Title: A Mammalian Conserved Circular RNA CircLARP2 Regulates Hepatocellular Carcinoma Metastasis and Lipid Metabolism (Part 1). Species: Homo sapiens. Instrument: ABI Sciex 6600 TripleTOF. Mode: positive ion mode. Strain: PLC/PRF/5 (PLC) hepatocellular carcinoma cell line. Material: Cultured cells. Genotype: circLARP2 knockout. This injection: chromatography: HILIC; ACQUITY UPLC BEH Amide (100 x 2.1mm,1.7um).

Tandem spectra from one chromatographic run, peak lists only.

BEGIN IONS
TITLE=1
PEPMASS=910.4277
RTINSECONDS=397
901.911 7
907.563 7
910.435 100
END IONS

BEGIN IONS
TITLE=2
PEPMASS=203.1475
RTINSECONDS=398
70.065 100
71.051 33
72.077 33
74.069 67
84.044 33
88.088 33
100.013 33
100.022 67
116.019 33
130.065 33
END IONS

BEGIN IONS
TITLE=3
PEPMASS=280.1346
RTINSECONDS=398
60.084 6
72.080 6
86.093 24
104.109 83
146.980 12
149.016 12
149.031 12
150.023 6
180.098 6
198.113 12
216.117 6
221.018 100
221.041 6
END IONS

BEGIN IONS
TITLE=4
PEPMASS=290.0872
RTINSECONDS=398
86.061 100
158.078 100
END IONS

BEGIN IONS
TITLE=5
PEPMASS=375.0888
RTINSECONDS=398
110.064 100
168.959 100
206.053 100
211.085 100
228.029 100
END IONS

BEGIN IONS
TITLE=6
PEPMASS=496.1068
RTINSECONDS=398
283.187 100
315.950 100
END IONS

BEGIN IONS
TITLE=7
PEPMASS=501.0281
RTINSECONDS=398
70.068 100
155.072 100
260.119 100
289.015 100
299.138 100
317.133 100
317.160 100
329.146 100
483.197 100
END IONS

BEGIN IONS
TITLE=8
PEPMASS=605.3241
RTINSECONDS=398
379.214 9
379.230 4
605.327 100
END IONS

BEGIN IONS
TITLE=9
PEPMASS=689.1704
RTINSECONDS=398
280.038 40
355.062 40
355.084 60
380.082 20
455.098 40
455.113 20
530.107 60
530.130 100
689.168 40
END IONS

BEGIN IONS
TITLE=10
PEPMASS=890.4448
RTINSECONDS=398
889.933 13
890.062 13
890.130 13
890.356 13
890.452 100
890.499 51
890.545 13
890.918 25
END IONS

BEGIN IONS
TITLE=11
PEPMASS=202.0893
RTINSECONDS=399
41.040 50
44.048 100
56.050 50
68.047 50
80.048 50
81.048 50
95.058 50
124.080 50
END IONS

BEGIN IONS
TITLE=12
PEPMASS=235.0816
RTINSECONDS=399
111.075 100
END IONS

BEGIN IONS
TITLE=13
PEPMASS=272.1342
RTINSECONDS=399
83.055 50
125.071 25
150.983 50
153.064 25
165.995 75
168.007 100
178.978 25
195.063 25
230.139 50
END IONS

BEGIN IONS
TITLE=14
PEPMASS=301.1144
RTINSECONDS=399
70.062 100
84.041 50
99.051 50
169.076 50
END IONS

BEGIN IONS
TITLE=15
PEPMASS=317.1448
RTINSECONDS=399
70.065 100
84.077 20
112.074 20
127.083 20
129.101 20
130.080 40
143.113 40
152.042 40
197.042 20
197.105 20
235.038 20
235.055 40
299.140 20
END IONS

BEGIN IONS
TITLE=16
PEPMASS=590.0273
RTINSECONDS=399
589.272 25
589.787 50
589.998 25
590.019 100
590.039 50
590.173 25
590.217 25
590.278 50
590.343 75
590.374 25
END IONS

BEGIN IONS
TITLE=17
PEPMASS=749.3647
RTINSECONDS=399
749.105 18
749.190 18
749.282 18
749.305 35
749.359 100
749.386 87
749.424 18
END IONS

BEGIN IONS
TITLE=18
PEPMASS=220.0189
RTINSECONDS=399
104.989 100
130.068 100
205.156 100
END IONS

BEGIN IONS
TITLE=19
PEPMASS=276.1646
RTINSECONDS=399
60.056 50
70.066 100
74.058 100
83.051 50
84.075 50
99.054 50
102.094 100
112.087 50
115.085 100
116.072 50
158.096 50
168.069 50
173.094 100
175.105 50
175.115 100
215.120 100
END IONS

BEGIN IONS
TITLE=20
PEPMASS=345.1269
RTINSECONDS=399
72.080 33
84.052 33
100.054 33
126.058 67
138.053 67
142.044 100
163.080 67
213.097 100
225.089 33
226.062 67
232.091 33
244.081 67
244.092 33
246.107 33
246.147 33
257.100 33
300.103 33
301.138 33
328.073 33
END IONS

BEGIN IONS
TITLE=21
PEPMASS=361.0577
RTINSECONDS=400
60.043 5
70.066 9
72.077 5
85.025 5
86.032 5
86.092 5
88.021 5
100.051 9
100.055 5
109.990 5
112.080 5
112.089 19
115.076 5
116.066 9
127.055 5
134.057 14
158.083 14
158.105 5
169.057 5
170.012 23
172.097 5
173.095 9
175.115 9
180.054 5
180.071 5
186.008 5
214.011 100
215.114 19
END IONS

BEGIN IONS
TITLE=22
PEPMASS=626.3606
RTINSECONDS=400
112.050 3
355.192 3
355.215 3
428.278 3
582.333 9
582.343 9
583.327 3
583.374 3
624.368 3
626.360 100
END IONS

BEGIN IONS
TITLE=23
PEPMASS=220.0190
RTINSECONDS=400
62.978 50
62.986 100
88.992 50
104.992 50
149.107 50
205.156 50
END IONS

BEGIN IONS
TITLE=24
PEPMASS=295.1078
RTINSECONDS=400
84.044 100
85.024 6
102.048 26
102.060 72
130.049 99
148.062 51
174.073 13
END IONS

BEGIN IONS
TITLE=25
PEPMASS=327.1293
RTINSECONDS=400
60.078 33
70.060 33
70.066 33
86.097 67
98.981 67
110.073 67
184.057 33
184.068 100
195.068 33
END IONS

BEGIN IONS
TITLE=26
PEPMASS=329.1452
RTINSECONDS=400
84.051 16
84.076 8
98.984 16
110.064 8
114.054 8
123.084 8
129.101 8
132.007 8
134.070 24
136.089 24
151.099 32
152.076 8
152.083 8
156.074 8
180.079 24
184.068 16
193.109 8
197.103 100
239.103 8
239.121 16
END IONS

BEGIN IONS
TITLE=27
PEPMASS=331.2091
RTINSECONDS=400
70.062 100
113.076 50
115.084 50
129.094 50
157.090 50
157.101 100
175.103 50
175.122 50
296.163 50
END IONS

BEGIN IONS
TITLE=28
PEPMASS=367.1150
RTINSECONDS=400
70.069 10
83.065 6
104.994 10
127.086 6
138.987 6
146.021 16
150.973 10
155.075 10
165.987 22
166.990 6
168.005 100
202.024 6
213.124 16
220.018 10
233.034 6
235.044 6
248.038 6
250.051 13
250.064 16
260.042 6
262.058 10
270.138 6
277.064 6
277.088 6
306.038 6
323.063 6
323.081 6
367.118 76
END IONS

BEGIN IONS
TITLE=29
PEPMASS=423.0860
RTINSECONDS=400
70.064 50
84.078 50
120.083 25
129.105 50
130.081 50
147.101 25
218.152 50
244.147 25
254.130 50
287.149 50
304.175 50
307.155 25
308.121 50
324.115 25
396.198 25
396.218 25
418.218 100
END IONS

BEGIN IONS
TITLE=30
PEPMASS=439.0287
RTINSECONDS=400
70.061 6
126.052 6
213.119 12
214.118 6
220.018 6
223.996 12
242.004 100
242.026 6
261.128 6
263.968 6
323.996 18
324.011 18
395.022 6
END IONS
